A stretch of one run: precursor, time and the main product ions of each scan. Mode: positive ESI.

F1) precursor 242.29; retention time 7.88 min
tall (above 50% of base peak): [242.29]
short (below 10%): [165.05	85.10	131.97	242.23	199.22	151.15	233.88	226.18	242.54]

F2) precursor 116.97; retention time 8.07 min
tall (above 50% of base peak): [74.94	92.95]
medium (10-50%): [116.97	76.93	94.94	106.52]

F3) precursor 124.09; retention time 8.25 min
tall (above 50% of base peak): [124.09]
short (below 10%): [124.04	101.95	116.97	124.12]

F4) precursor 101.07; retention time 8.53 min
tall (above 50% of base peak): [101.07]
short (below 10%): [101.00	98.11	89.00	99.01	88.50]

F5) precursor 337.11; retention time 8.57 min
tall (above 50% of base peak): [337.10]
medium (10-50%): [321.31	308.05]
short (below 10%): [320.19	337.23	80.95	82.94	128.11	282.29	315.89]

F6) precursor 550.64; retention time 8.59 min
tall (above 50% of base peak): [550.63]
medium (10-50%): [384.75	184.89]
short (below 10%): [298.34	346.79	190.90	550.70	216.93	217.06	397.06]

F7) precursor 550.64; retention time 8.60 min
tall (above 50% of base peak): [550.62]
medium (10-50%): [298.35]
short (below 10%): [462.26	190.90	366.35	407.21	509.02	95.09	350.81	502.69]

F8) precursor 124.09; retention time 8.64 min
tall (above 50% of base peak): [124.09]
short (below 10%): [123.97	85.28	83.06	116.97	119.96]

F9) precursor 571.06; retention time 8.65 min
tall (above 50% of base peak): [570.72	571.06]
medium (10-50%): [568.57	200.95	184.89	571.39	453.84]
short (below 10%): [313.05	135.12	233.91]

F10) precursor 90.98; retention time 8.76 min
tall (above 50% of base peak): [88.00	89.00]

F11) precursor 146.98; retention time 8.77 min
tall (above 50% of base peak): [123.96]
medium (10-50%): [146.98	121.96]
short (below 10%): [122.97	118.07	133.96	88.04	147.09	86.10]

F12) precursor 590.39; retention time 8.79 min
tall (above 50% of base peak): [590.07	587.54	588.55	590.39]
medium (10-50%): [590.74	587.48	90.98	344.19	352.80	284.80]

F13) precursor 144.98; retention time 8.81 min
tall (above 50% of base peak): [121.97]
medium (10-50%): [144.98	131.96]

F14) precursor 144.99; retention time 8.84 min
tall (above 50% of base peak): [121.96]
medium (10-50%): [144.98	131.96]
short (below 10%): [123.96]

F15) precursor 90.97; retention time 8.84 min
tall (above 50% of base peak): [88.00]
medium (10-50%): [88.50]

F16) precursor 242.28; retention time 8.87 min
tall (above 50% of base peak): [242.29]
medium (10-50%): [85.10]
short (below 10%): [99.12	196.94	184.88	209.16	233.90]

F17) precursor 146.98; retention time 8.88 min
tall (above 50% of base peak): [123.96]
medium (10-50%): [146.98]
short (below 10%): [122.97	121.97	133.96	132.97]

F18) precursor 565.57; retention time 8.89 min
tall (above 50% of base peak): [565.57	310.31	282.28]
medium (10-50%): [283.28	299.31	281.29	309.32	311.31]
short (below 10%): [327.34	226.95]

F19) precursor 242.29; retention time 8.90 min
tall (above 50% of base peak): [242.28]
medium (10-50%): [117.44	85.10]
short (below 10%): [242.24	177.05	184.89	95.08	242.18	182.89]

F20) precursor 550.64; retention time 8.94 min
tall (above 50% of base peak): [550.63]
medium (10-50%): [298.35	216.92]
short (below 10%): [90.97	509.41	261.18	299.35	80.95	208.91	434.69]

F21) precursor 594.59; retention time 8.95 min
tall (above 50% of base peak): [264.27]
medium (10-50%): [576.58	184.89	236.23	310.32	265.28	577.57	258.89	252.27]
short (below 10%): [284.82]

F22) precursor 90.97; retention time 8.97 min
tall (above 50% of base peak): [88.01	87.91	79.00	84.00]
medium (10-50%): [88.47]

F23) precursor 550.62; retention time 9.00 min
tall (above 50% of base peak): [550.63]
short (below 10%): [298.34	216.92	308.91	548.36	299.36	376.84	185.90	415.02	342.78]

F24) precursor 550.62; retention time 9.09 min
tall (above 50% of base peak): [550.63]
medium (10-50%): [216.92	226.95]
short (below 10%): [298.35	550.53	185.89	384.97	90.97	481.01	250.17]

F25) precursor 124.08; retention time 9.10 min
tall (above 50% of base peak): [124.09]
short (below 10%): [123.96	83.06	104.04]

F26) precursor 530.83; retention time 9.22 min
tall (above 50% of base peak): [226.95]
medium (10-50%): [90.98	158.96	359.99	159.97	194.06]
short (below 10%): [530.53	137.06	209.91	222.99]

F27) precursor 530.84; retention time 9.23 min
tall (above 50% of base peak): [226.95]
medium (10-50%): [158.96	190.90	90.98]
short (below 10%): [530.55	184.89	227.96	241.00	362.95	198.02]

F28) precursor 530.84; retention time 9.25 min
tall (above 50% of base peak): [226.95]
medium (10-50%): [158.96	90.98	294.94	226.92]
short (below 10%): [530.56	284.82	320.86	362.93	412.41]

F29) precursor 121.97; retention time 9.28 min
tall (above 50% of base peak): [121.97]
short (below 10%): [122.07	79.05	83.06	122.10	121.93]

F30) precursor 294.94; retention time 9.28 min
tall (above 50% of base peak): [158.96	226.95	90.97]
medium (10-50%): [226.93	295.12]
short (below 10%): [293.10	123.09	238.11	295.19	153.13]

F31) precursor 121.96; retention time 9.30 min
tall (above 50% of base peak): [121.97]
medium (10-50%): [122.06]
short (below 10%): [122.10	83.06	103.95]

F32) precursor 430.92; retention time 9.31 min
tall (above 50% of base peak): [226.95]
medium (10-50%): [429.28	158.96	90.97]
short (below 10%): [362.92	428.30	132.99	184.89	157.08	190.90]

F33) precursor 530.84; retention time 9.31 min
tall (above 50% of base peak): [226.95]
medium (10-50%): [158.96	90.98	184.89	190.91]
short (below 10%): [227.96	530.56	530.54	256.97	191.90]

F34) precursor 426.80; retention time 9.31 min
tall (above 50% of base peak): [90.98]
medium (10-50%): [226.95	190.90	258.89	242.85]
short (below 10%): [304.83	425.19	115.97	244.84	359.82]

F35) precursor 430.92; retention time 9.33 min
tall (above 50% of base peak): [226.95]
medium (10-50%): [158.96	90.98	429.28	428.31	227.96	209.07]
short (below 10%): [226.81	185.05	250.89]

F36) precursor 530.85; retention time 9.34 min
tall (above 50% of base peak): [226.95]
medium (10-50%): [158.97	90.98]
short (below 10%): [530.54	190.90	82.94	107.97	80.95	362.94]

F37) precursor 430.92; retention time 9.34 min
tall (above 50% of base peak): [226.95	158.96]
medium (10-50%): [90.98	429.29]
short (below 10%): [431.26	109.07	206.89	238.90	136.08	297.03]

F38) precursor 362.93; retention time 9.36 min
tall (above 50% of base peak): [90.98	226.95]
medium (10-50%): [158.96	361.15]
short (below 10%): [226.92	363.29	360.24	227.96	210.97	140.06]

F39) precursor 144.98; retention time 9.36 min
tall (above 50% of base peak): [121.97]
medium (10-50%): [144.98	131.96]

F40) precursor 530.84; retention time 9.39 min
tall (above 50% of base peak): [226.95]
medium (10-50%): [158.97	90.98]
short (below 10%): [190.90	216.92	232.77	333.33	362.92	184.89]

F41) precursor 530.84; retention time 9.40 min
tall (above 50% of base peak): [226.95]
medium (10-50%): [158.96	90.98]
short (below 10%): [530.55	191.90	305.00	226.91	436.94	220.97	352.81]

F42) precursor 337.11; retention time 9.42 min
tall (above 50% of base peak): [337.10]
medium (10-50%): [337.04]
short (below 10%): [132.99	324.82	214.98	225.97	169.03	97.06	186.89	279.09]

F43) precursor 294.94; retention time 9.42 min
tall (above 50% of base peak): [90.98	158.96]
medium (10-50%): [226.95]
short (below 10%): [83.82	172.99	295.17	199.99	159.97]

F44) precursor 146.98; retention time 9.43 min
tall (above 50% of base peak): [123.96]
medium (10-50%): [133.96	146.98]
short (below 10%): [147.05]

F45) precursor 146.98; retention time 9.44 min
tall (above 50% of base peak): [123.96]
medium (10-50%): [146.98	133.96]
short (below 10%): [122.97]

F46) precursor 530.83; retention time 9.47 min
tall (above 50% of base peak): [226.95]
medium (10-50%): [158.96	90.97]
short (below 10%): [227.95	190.90	530.53	362.92	394.89]

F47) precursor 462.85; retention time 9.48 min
tall (above 50% of base peak): [226.95	90.98]
medium (10-50%): [158.97]
short (below 10%): [461.03	152.79	200.86	226.91	333.17	457.99	161.02]

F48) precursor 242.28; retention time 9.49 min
tall (above 50% of base peak): [242.28]
medium (10-50%): [184.89]
short (below 10%): [242.49	173.04	242.10	175.95	85.10	202.12	216.12	133.98]

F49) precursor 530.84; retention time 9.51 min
tall (above 50% of base peak): [226.95]
medium (10-50%): [158.96	90.98]
short (below 10%): [362.92	226.89	291.97	226.71	170.03	530.55	152.01]

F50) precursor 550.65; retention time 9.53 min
tall (above 50% of base peak): [550.63]
medium (10-50%): [216.92]
short (below 10%): [158.97	550.54	298.35	226.96	299.35	384.04	547.37	369.81]

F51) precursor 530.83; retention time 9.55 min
tall (above 50% of base peak): [226.95]
medium (10-50%): [90.98	158.96]
short (below 10%): [141.44	326.89	530.53	227.95	462.24	465.25	322.98]

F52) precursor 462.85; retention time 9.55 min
tall (above 50% of base peak): [226.95	158.96]
medium (10-50%): [90.98	210.97]
short (below 10%): [397.18	186.98	258.96	461.29	210.45	226.88]

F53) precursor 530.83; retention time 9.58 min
tall (above 50% of base peak): [226.95]
medium (10-50%): [90.98	158.96]
short (below 10%): [227.95	226.73	230.99	326.94	350.87	352.80]

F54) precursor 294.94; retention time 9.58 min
tall (above 50% of base peak): [158.96	90.98	226.95]
medium (10-50%): [254.14]
short (below 10%): [295.15	188.08	159.97	295.09	173.10	293.13]

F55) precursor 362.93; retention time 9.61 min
tall (above 50% of base peak): [90.97	226.95	158.96]
short (below 10%): [91.98	232.98	227.96	241.09	226.90	362.99	276.17]

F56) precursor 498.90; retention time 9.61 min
tall (above 50% of base peak): [226.95]
medium (10-50%): [158.96	90.97	430.92	362.93]
short (below 10%): [92.99	159.97	158.54	184.88	388.85]

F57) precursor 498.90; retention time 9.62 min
tall (above 50% of base peak): [226.95	158.97]
medium (10-50%): [90.98	252.88	362.92	496.99]
short (below 10%): [496.33	294.95	181.00	96.21]

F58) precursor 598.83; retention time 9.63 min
tall (above 50% of base peak): [226.95	158.97	362.93]
medium (10-50%): [90.98	430.91	184.89	294.94	463.00	462.88	572.77]

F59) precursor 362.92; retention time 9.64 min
tall (above 50% of base peak): [226.95	158.96	90.98]
short (below 10%): [227.96	361.14	361.37	226.91	151.09	228.96	307.16]

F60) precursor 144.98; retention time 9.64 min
tall (above 50% of base peak): [121.97]
medium (10-50%): [144.98	131.96]
short (below 10%): [123.96]

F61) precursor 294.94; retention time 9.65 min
tall (above 50% of base peak): [90.98	158.96	226.95]
short (below 10%): [159.97	227.96	233.21]

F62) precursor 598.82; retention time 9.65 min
tall (above 50% of base peak): [226.95]
medium (10-50%): [158.96	362.93	90.98	596.60	336.93	324.90	570.87	146.91	395.23]

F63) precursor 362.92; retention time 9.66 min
tall (above 50% of base peak): [90.98	158.96	226.95]
short (below 10%): [224.98]

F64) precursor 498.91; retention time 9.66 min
tall (above 50% of base peak): [226.95	158.96]
medium (10-50%): [90.98	433.01]
short (below 10%): [294.94	362.94	430.99	158.66	190.97	362.84]

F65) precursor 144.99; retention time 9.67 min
tall (above 50% of base peak): [121.97]
medium (10-50%): [144.98	131.96]

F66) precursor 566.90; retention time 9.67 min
tall (above 50% of base peak): [226.95]
medium (10-50%): [362.93	158.96	90.98	430.91	294.93	282.28	564.66	564.60]
short (below 10%): [360.94]

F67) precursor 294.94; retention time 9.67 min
tall (above 50% of base peak): [90.98	226.95	158.96]
short (below 10%): [227.96	83.34	177.03]

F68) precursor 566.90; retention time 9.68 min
tall (above 50% of base peak): [226.95	158.96]
medium (10-50%): [362.93	294.94	90.98	430.91	282.28	310.30	525.04]
short (below 10%): [564.62]

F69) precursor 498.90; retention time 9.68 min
tall (above 50% of base peak): [226.95	90.98]
medium (10-50%): [158.96	362.93	294.94	184.89	162.99	496.84]
short (below 10%): [159.97	252.88]

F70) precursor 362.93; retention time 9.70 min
tall (above 50% of base peak): [226.95	90.98	158.96]
medium (10-50%): [361.15	227.95]
short (below 10%): [159.97	244.97]

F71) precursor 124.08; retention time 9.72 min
tall (above 50% of base peak): [124.09]
short (below 10%): [123.97	83.06	81.14	116.83	113.96]

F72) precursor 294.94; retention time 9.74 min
tall (above 50% of base peak): [90.98]
medium (10-50%): [158.97	226.95]

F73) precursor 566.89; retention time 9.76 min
tall (above 50% of base peak): [226.95	158.97]
medium (10-50%): [362.93	430.92	294.94	227.96]
short (below 10%): [327.33	330.48	166.58	171.64]

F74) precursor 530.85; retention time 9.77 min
tall (above 50% of base peak): [226.95]
medium (10-50%): [90.98	158.96]
short (below 10%): [120.99	530.46	228.96	227.94	126.84	174.05	256.96]

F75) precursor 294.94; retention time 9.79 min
tall (above 50% of base peak): [90.98]
medium (10-50%): [158.96	226.95]
short (below 10%): [179.07]

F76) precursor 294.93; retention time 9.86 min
tall (above 50% of base peak): [90.98	158.96]
medium (10-50%): [226.95]
short (below 10%): [227.95	293.14	295.15	227.00]

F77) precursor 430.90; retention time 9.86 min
tall (above 50% of base peak): [226.95]
medium (10-50%): [90.98	158.96]
short (below 10%): [429.29	362.92]

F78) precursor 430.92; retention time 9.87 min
tall (above 50% of base peak): [226.95]
medium (10-50%): [158.96	90.98]
short (below 10%): [227.95	294.94]

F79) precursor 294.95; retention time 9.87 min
tall (above 50% of base peak): [90.98	158.96	226.95]

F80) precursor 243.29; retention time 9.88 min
tall (above 50% of base peak): [107.97	243.28]
medium (10-50%): [243.09	113.13	228.89	240.62	175.01	85.94	158.94	175.03]

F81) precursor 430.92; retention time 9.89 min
tall (above 50% of base peak): [226.95]
medium (10-50%): [158.96	90.98]
short (below 10%): [362.93	226.92	227.95	294.94	431.20]

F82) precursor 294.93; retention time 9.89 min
tall (above 50% of base peak): [90.98	158.96	226.95]
short (below 10%): [295.15]

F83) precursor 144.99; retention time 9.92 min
tall (above 50% of base peak): [121.97]
medium (10-50%): [144.98	131.96]

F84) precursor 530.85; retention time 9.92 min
tall (above 50% of base peak): [226.95]
medium (10-50%): [158.97	90.98]
short (below 10%): [362.93	159.97	333.33	465.02]

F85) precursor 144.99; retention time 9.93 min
tall (above 50% of base peak): [121.97]
medium (10-50%): [144.98	131.96]

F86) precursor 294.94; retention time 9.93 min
tall (above 50% of base peak): [90.98	158.96	226.95]

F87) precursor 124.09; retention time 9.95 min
tall (above 50% of base peak): [124.09]
short (below 10%): [123.96	124.06	88.02	124.02	124.27	107.06	121.96]

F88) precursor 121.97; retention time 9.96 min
tall (above 50% of base peak): [121.97]
medium (10-50%): [122.09	103.95]
short (below 10%): [121.94]

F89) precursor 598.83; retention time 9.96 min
tall (above 50% of base peak): [226.95]
medium (10-50%): [158.96	294.94	430.91	90.98	362.92]
short (below 10%): [200.95	226.92	286.12	81.03]

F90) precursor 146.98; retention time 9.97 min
tall (above 50% of base peak): [123.96]
medium (10-50%): [146.98	133.96]
short (below 10%): [122.97	121.96]

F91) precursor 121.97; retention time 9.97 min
tall (above 50% of base peak): [121.96]
short (below 10%): [108.94	122.08	122.10]

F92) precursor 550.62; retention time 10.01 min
tall (above 50% of base peak): [550.63]
short (below 10%): [90.98	298.35	299.35	548.37	243.94	336.26	318.99	158.97	548.52]

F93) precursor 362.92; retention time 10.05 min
tall (above 50% of base peak): [226.95	90.98	158.96]

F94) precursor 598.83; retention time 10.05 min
tall (above 50% of base peak): [226.95	158.96]
medium (10-50%): [362.93	90.98	294.94	352.80	227.96]
short (below 10%): [395.04	232.91	379.91]

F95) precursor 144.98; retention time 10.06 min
tall (above 50% of base peak): [121.97]
medium (10-50%): [144.98	131.96]
short (below 10%): [123.97]

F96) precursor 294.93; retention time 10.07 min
tall (above 50% of base peak): [90.98	158.96	226.95]
short (below 10%): [237.11	134.10	158.92]

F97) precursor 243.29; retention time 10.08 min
tall (above 50% of base peak): [243.29]
medium (10-50%): [85.10	90.97	107.97	158.96	106.95	176.03	113.13	138.10	203.99]

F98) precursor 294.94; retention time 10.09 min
tall (above 50% of base peak): [90.98	226.95	158.96]
short (below 10%): [91.98	295.17]

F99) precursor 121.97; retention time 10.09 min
tall (above 50% of base peak): [121.96]
medium (10-50%): [103.95	122.10]
short (below 10%): [100.95]

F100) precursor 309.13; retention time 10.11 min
tall (above 50% of base peak): [309.13]
medium (10-50%): [90.98]
short (below 10%): [190.93	258.99	174.93	80.95	173.02	203.09	307.18]

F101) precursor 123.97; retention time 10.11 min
tall (above 50% of base peak): [124.09]
short (below 10%): [123.97	109.46	76.34	116.97	84.04	83.06	82.93	107.06	105.96]

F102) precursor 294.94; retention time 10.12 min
tall (above 50% of base peak): [90.98	158.96	226.95]

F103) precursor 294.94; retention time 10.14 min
tall (above 50% of base peak): [90.98	226.95	158.96]

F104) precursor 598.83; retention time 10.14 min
tall (above 50% of base peak): [226.95]
medium (10-50%): [90.98	158.96	362.93	294.94	298.96]
short (below 10%): [200.95	430.91	410.98	596.39]

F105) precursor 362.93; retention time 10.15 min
tall (above 50% of base peak): [226.95	158.96	90.98]

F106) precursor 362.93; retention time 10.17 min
tall (above 50% of base peak): [226.95	90.98	158.96]
short (below 10%): [361.15	361.23]

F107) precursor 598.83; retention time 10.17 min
tall (above 50% of base peak): [226.95]
medium (10-50%): [90.98	158.96	362.93	430.91	294.94]
short (below 10%): [226.91	596.62	394.91	598.50]

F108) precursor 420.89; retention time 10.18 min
tall (above 50% of base peak): [421.23]
medium (10-50%): [216.93	90.98	226.95	419.28	321.14	218.92	419.21]
short (below 10%): [231.07	353.05]

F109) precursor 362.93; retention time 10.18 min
tall (above 50% of base peak): [226.95	90.98	158.96]

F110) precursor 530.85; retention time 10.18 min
tall (above 50% of base peak): [226.95]
medium (10-50%): [90.98	158.96	530.55	362.93]
short (below 10%): [294.94	226.91	256.96	227.96	437.94]

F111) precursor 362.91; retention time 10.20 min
tall (above 50% of base peak): [226.95	158.96	90.98]
short (below 10%): [361.14]

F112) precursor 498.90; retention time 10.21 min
tall (above 50% of base peak): [226.95]
medium (10-50%): [158.96	90.98	362.92]
short (below 10%): [294.94	227.95	226.88	101.07]

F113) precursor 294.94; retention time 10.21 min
tall (above 50% of base peak): [90.98	158.96	226.95]
short (below 10%): [295.16]

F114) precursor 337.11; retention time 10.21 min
tall (above 50% of base peak): [337.11]
medium (10-50%): [135.00	336.99	337.19]
short (below 10%): [337.07	199.00	270.98	211.01	337.16	307.10]

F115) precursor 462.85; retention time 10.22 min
tall (above 50% of base peak): [226.95	90.98	158.96]
short (below 10%): [200.96	226.92	228.96	227.06]

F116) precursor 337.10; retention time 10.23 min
tall (above 50% of base peak): [337.10]
medium (10-50%): [337.16]
short (below 10%): [136.01	337.32	135.00	337.05	337.21	167.07	294.97	216.93]

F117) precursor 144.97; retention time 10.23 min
tall (above 50% of base peak): [121.97]
medium (10-50%): [144.98	131.96]

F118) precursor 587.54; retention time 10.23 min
tall (above 50% of base peak): [587.55]
medium (10-50%): [158.96	226.95	90.98	216.92	437.02]
short (below 10%): [352.90	584.37	587.45	284.96]

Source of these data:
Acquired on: impact
Study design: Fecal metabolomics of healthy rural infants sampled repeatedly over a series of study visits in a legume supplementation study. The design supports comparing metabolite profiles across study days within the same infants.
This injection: run type: blank; method: C18 reverse phase, ESI positive, Maxis Impact HD
Data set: Malawi Legume Study
Tags: Stool, metabolomics
